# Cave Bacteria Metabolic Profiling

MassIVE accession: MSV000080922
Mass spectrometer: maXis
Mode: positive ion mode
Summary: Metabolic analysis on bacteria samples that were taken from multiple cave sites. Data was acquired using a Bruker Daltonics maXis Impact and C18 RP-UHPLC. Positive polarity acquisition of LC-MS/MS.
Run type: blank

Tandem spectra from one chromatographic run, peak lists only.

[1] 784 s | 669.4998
149.9456=68
235.0541=62
248.9019=55
280.9427=59
288.9045=52
331.9517=54
337.8665=85
338.1734=66
342.2283=55
347.9850=62
353.9506=60
404.9027=54
424.1039=68
425.8987=56
440.7693=56
450.1161=62
477.9908=199
478.9927=66
501.0224=56
502.0107=54
540.0032=98
547.0417=71
550.9819=55
558.0281=54
559.0175=51
601.1884=53
601.4419=68
602.0251=110
622.0281=1000
623.0319=165
623.0870=85
624.0539=103
625.0435=51
628.1085=52
628.9755=56
629.0753=70

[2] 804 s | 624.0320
477.9875=51
540.0045=121
558.0148=41
622.0293=1000

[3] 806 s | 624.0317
477.9865=57
540.0045=111
622.0289=1000

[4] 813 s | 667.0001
111.0299=83
129.1082=92
132.1091=79
142.0494=76
153.1045=83
185.0916=99
208.1143=88
213.0873=92
238.1177=88
252.1521=78
277.9789=82
290.1086=78
302.9297=93
310.1965=92
312.1779=88
325.8776=80
336.0532=76
355.2196=80
388.6621=98
410.1675=78
431.1906=101
441.4584=114
447.2658=76
451.5513=79
454.2671=106
482.9512=82
484.9539=101
507.2799=80
540.0017=92
582.3553=98
602.0106=96
606.3415=91
622.0263=1000
623.0243=237
631.8605=76
641.0070=88

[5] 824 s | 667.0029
97.9019=110
110.0790=89
120.0816=90
136.0749=89
158.9596=97
159.0342=90
177.0466=112
190.0873=114
210.9946=97
219.1183=84
233.1250=134
248.0058=134
280.8496=99
344.2392=84
355.9205=92
384.9405=89
398.1557=94
402.1633=85
403.2128=97
426.2189=90
452.1682=92
455.9720=92
471.3023=97
475.1464=89
512.2705=97
523.0202=94
539.9382=105
540.0037=149
561.6810=109
602.0212=232
605.3092=130
609.3456=97
622.0287=1000
622.1215=139
623.0270=154
624.0602=97

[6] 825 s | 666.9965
126.0504=126
136.0725=114
171.1300=170
174.1255=103
187.1635=116
208.1028=134
251.1178=99
252.8058=108
255.8935=95
262.1508=107
266.8998=105
276.0500=122
285.0423=130
290.8607=101
295.1944=103
306.1209=108
335.0773=99
341.2620=95
357.8919=108
391.1309=126
396.9507=128
431.9751=101
432.2850=99
477.9985=107
479.0277=128
485.6676=144
486.2460=124
539.9917=189
546.3262=108
584.2708=99
618.5901=116
622.0266=1000
622.0854=146
623.0430=209
628.1833=110
644.7617=101

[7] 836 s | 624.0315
477.9877=46
540.0049=122
558.0150=41
622.0288=1000

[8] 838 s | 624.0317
477.9884=43
540.0053=115
558.0145=43
622.0289=1000

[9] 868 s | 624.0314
477.9887=49
540.0050=127
558.0155=58
622.0294=1000

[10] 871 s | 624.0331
477.9872=51
540.0048=107
558.0147=43
622.0291=1000

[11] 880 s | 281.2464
95.0844=81
105.0704=50
107.0905=54
109.1004=114
111.0793=61
112.1113=71
114.0899=57
121.0277=130
121.0988=140
128.1479=64
133.0975=60
135.1166=61
138.0669=58
142.9583=65
143.0867=54
146.0670=70
149.0222=1000
150.0252=170
151.1261=65
151.1432=49
165.0842=56
168.1481=63
169.0975=65
170.1356=51
171.0833=58
177.1630=80
183.1201=66
195.1811=55
199.1095=61
200.1138=69
213.1222=56
217.1250=50
219.1448=53
225.1245=57
237.1514=54
247.2493=60

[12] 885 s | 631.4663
162.9052=40
199.9545=40
213.1133=45
283.2931=44
301.1394=80
309.1749=43
309.2133=43
318.8682=51
321.2414=93
322.2434=89
325.2174=83
327.2273=1000
328.2317=173
329.2366=139
335.1292=51
335.2521=47
337.2266=40
339.1940=56
347.1920=73
351.2497=88
363.2515=41
403.3483=42
466.1079=43
569.3287=45
629.8782=57

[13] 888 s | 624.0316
477.9868=44
540.0037=112
622.0279=1000

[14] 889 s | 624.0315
477.9875=48
540.0046=117
558.0140=41
622.0285=1000

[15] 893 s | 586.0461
102.0736=123
125.1036=101
141.1269=134
150.0552=117
168.0780=105
186.9676=110
219.0946=99
225.1915=94
228.1062=92
257.9292=114
263.1364=116
269.9936=123
274.9381=94
285.2705=92
290.9333=101
291.1420=95
297.1385=110
301.1400=151
302.0169=97
302.1482=94
307.1964=112
321.2864=139
330.2554=94
349.9626=92
391.9763=106
407.4505=105
415.9648=123
427.1918=127
475.9936=161
487.1273=92
494.0000=103
501.0224=97
558.0112=1000
559.0246=215
576.5558=106
586.0483=417

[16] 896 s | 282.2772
97.0648=602
107.0850=971
111.0793=330
121.0969=558
123.1173=330
125.0770=417
128.1029=461
134.0943=524
135.1174=520
143.0843=558
145.1075=345
147.0767=422
149.0229=471
150.0235=854
155.0875=543
156.0893=325
159.0773=592
159.1172=359
163.1465=903
167.0836=490
169.0965=660
171.1146=451
183.1162=845
183.1792=422
197.1312=1000
198.1094=330
201.1276=330
210.8848=350
211.1479=432
241.1538=345
242.1651=413
243.1680=636
247.2350=364
249.8939=359
267.2039=500
271.9995=447

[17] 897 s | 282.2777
107.0898=845
109.1022=439
121.1024=561
123.1185=453
133.1040=500
134.0963=480
135.0881=460
135.1140=845
139.1116=628
143.0857=439
147.0787=615
147.1175=730
149.0210=879
150.0253=750
155.0869=676
157.1010=622
158.0705=757
159.1152=973
163.1104=487
167.1541=568
177.1312=446
177.1620=466
184.1193=716
185.1308=561
187.1098=1000
188.1164=473
195.0814=541
197.1314=757
211.1476=622
213.1565=635
215.1424=662
223.1173=480
229.1593=703
231.0971=487
242.1684=743
243.1699=615

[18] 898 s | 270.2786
97.0698=283
107.0843=279
108.0901=315
111.0844=288
115.0536=269
119.0882=279
121.0616=429
121.0986=301
131.0842=662
133.1001=580
135.0801=269
137.0970=548
145.1040=598
146.1030=534
147.0816=333
158.1086=365
159.1194=365
162.1010=269
163.1107=416
163.1539=333
169.0986=397
173.1407=288
175.1499=283
177.1659=352
183.0958=333
184.2030=297
186.2210=301
188.1158=507
193.1911=320
201.1619=443
203.1438=461
215.1391=566
217.1501=429
254.1655=288
258.1984=1000
270.2761=598

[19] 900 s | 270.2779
96.0561=117
105.0687=179
107.0820=128
111.0799=209
115.0580=116
116.1103=201
123.0860=134
128.0624=116
134.1042=173
135.1120=116
145.1017=264
145.1316=114
146.1006=117
147.1150=119
157.0966=182
159.1247=204
171.1182=160
173.0991=190
175.1498=156
184.0979=116
187.1445=175
188.1174=413
189.1649=190
190.1313=116
201.1623=449
214.1711=114
215.1421=282
217.1590=117
239.1434=177
251.1305=126
253.1917=114
255.1723=116
258.1961=871
258.2744=117
268.0312=133
270.2785=1000

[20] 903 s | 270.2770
95.0835=254
97.0633=1000
104.9148=272
105.0687=342
107.0856=324
109.1064=320
111.0794=991
119.0836=509
123.1218=316
125.0704=290
133.0658=254
135.0814=469
135.1190=316
137.0994=272
143.0846=452
145.1015=430
147.1174=426
150.1029=285
155.0860=276
163.1097=544
171.1158=268
174.1111=259
177.1317=285
183.1148=307
188.1180=276
199.1601=268
201.1588=732
211.1507=333
212.1599=355
213.2238=281
215.1424=447
226.2549=351
231.1758=268
245.1906=562
255.2115=386
270.2758=316

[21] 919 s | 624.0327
475.9928=42
477.9888=67
540.0052=128
558.0148=64
622.0295=1000

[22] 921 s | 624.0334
477.9874=55
540.0052=130
558.0154=51
622.0286=1000

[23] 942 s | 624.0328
477.9876=58
540.0055=130
558.0161=42
622.0293=1000

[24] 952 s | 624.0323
477.9871=67
540.0049=125
558.0145=47
622.0290=1000

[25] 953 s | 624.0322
477.9882=50
540.0049=125
558.0150=44
622.0291=1000

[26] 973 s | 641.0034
102.0557=96
186.9297=96
206.9061=104
257.0842=91
287.9865=89
297.1490=131
303.0786=96
313.2003=93
318.9856=99
326.9335=97
328.9962=99
337.1108=94
349.0058=116
352.8187=105
355.2722=102
365.1713=91
374.2982=107
382.9114=89
383.8728=91
399.1599=94
403.1450=91
415.7743=99
444.8940=104
449.4546=100
450.3316=97
465.5549=110
472.2177=102
518.0092=99
525.9656=108
540.0061=91
542.0102=105
543.1717=99
562.0037=91
602.0236=1000
603.0325=145
622.0252=150

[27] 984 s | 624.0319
477.9875=51
540.0046=118
558.0144=41
622.0286=1000

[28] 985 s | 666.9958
98.0574=74
125.9901=100
185.0944=85
215.1376=77
221.1325=69
233.8429=63
247.1022=119
291.9410=65
298.0919=71
311.3108=69
315.1735=66
330.0388=66
339.1930=82
341.2388=84
359.2546=71
366.2317=79
376.0615=94
387.0963=74
387.1432=66
412.3039=70
415.9950=98
425.9727=66
438.8850=63
447.7032=68
454.0299=73
484.7133=66
492.9093=67
494.8175=74
502.0065=65
506.7384=63
526.9095=63
537.5160=70
539.9985=98
622.0269=1000
623.0279=144
623.0973=94

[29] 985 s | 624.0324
477.9873=47
540.0044=112
622.0287=1000

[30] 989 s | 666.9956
112.1154=72
129.0992=70
131.1148=72
157.0450=72
165.0407=75
186.9622=68
235.0511=70
236.8495=75
293.8856=73
295.2057=70
330.0387=68
333.0065=66
343.2146=85
365.1520=70
367.2275=73
376.9550=72
382.1647=67
397.0101=77
426.0875=66
435.9668=82
456.2094=75
461.1219=81
463.2201=101
473.1811=74
475.9857=107
477.9966=204
547.0511=70
558.0214=72
580.7589=71
582.0051=84
586.4155=71
602.0289=91
606.2924=91
622.0288=1000
623.0345=209
624.0402=111

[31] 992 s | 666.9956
88.0462=58
106.9092=73
125.0348=59
149.0222=62
152.9371=59
186.1071=64
191.9661=63
211.1458=63
215.1028=60
258.1145=63
270.9646=73
283.2029=75
299.2139=59
309.1331=59
313.1953=64
343.9294=62
359.0887=65
374.9251=58
397.0814=58
437.0757=62
449.2395=82
482.7633=66
501.7347=84
519.9879=83
540.0050=101
541.0055=87
552.6724=60
559.0270=62
578.1752=61
595.3252=76
602.0204=212
602.3198=68
622.0277=1000
622.1181=58
623.0260=243
624.0269=104

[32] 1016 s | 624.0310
477.9885=55
540.0046=114
622.0293=1000

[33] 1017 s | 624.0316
540.0042=108
558.0141=44
622.0287=1000

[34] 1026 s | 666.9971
160.9323=50
395.9713=55
540.0081=135
541.0082=47
558.0204=44
602.0135=57
619.9799=44
622.0258=1000
623.0327=156
624.0388=47

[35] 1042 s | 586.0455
140.0852=117
155.9733=115
183.1497=124
210.0688=146
216.0718=120
248.9178=124
271.9636=120
278.1413=122
312.8734=130
313.1990=189
318.0809=120
322.9383=143
338.1846=128
355.1934=113
365.8590=133
376.2157=122
387.8162=111
394.0414=117
409.7357=133
414.9778=139
426.0999=117
426.8799=122
431.0956=120
435.3653=133
441.5085=115
446.8666=141
459.8723=122
468.9577=146
476.2822=120
488.9455=165
540.1599=122
558.0095=1000
559.0111=161
574.7296=115
584.0018=178
586.0466=417

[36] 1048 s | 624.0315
477.9876=54
540.0044=131
622.0287=1000

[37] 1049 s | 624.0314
477.9873=51
540.0043=117
622.0290=1000

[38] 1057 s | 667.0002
146.0958=87
185.9472=83
187.0520=73
195.0717=73
238.8576=72
242.1776=76
250.1235=93
267.0233=72
281.1629=99
298.1092=88
308.1868=85
319.0531=70
333.8923=80
350.9394=102
356.9752=70
358.2193=77
364.1274=89
364.9738=81
377.6978=72
383.8689=93
403.0293=80
477.9757=95
511.0432=76
539.9999=226
543.7648=76
546.7539=76
558.0100=110
564.0205=76
586.6758=81
602.0226=122
606.9879=103
608.0315=110
622.0281=1000
623.0248=219
624.0057=93
624.0405=74

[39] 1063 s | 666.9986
143.0415=172
145.0261=133
145.0454=111
172.0675=145
185.1160=111
187.1608=119
188.0675=105
197.1287=107
238.1055=111
240.1034=111
311.9424=115
339.2236=113
344.1729=119
353.1324=111
362.8806=119
444.2737=117
459.0118=119
478.0082=115
494.5370=109
528.1652=127
536.7008=115
540.0020=143
558.0170=111
562.0015=107
572.9537=115
595.2916=170
600.3071=115
602.0153=248
616.9601=107
621.4860=111
622.0246=1000
622.1898=137
623.0275=137
623.4746=123
647.0251=107
655.0029=109

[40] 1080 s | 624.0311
477.9882=45
540.0050=125
558.0140=40
622.0287=1000
